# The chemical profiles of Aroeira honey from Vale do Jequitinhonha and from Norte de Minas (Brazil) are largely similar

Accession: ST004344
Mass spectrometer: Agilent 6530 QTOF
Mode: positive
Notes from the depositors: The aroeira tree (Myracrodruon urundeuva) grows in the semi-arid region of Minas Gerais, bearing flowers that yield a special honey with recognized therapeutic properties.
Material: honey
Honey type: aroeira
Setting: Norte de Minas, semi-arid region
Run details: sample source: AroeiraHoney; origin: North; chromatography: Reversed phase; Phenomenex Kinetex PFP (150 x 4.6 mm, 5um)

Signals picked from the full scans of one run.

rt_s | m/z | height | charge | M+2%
724 | 315.156 | 9.8e2 | - | -
725 | 111.010 | 2.1e3 | - | -
725 | 216.158 | 1.6e3 | - | -
725 | 168.981 | 1.5e3 | - | -
725 | 138.089 | 1.5e3 | - | -
725 | 115.957 | 1.5e3 | - | -
725 | 195.099 | 1.4e3 | - | -
725 | 239.088 | 1.3e3 | - | -
725 | 169.121 | 1.1e3 | - | -
726 | 185.041 | 2.5e3 | - | -
726 | 127.037 | 2.4e3 | - | -
726 | 112.006 | 1.8e3 | - | -
726 | 139.963 | 1.8e3 | - | -
726 | 209.115 | 1.6e3 | - | -
726 | 227.125 | 1.6e3 | - | -
726 | 223.131 | 1.4e3 | - | -
726 | 141.090 | 1.3e3 | - | -
726 | 158.003 | 1.2e3 | - | -
726 | 207.099 | 1.1e3 | - | -
726 | 198.148 | 1.5e3 | - | -
726 | 160.075 | 1.5e3 | - | -
727 | 367.063 | 2.2e3 | - | -
727 | 159.084 | 1.9e3 | - | -
727 | 145.050 | 1.6e3 | - | -
727 | 103.076 | 1.6e3 | - | -
727 | 347.086 | 3.6e3 | - | -
727 | 319.114 | 1.3e3 | - | -
728 | 128.986 | 3.1e3 | - | -
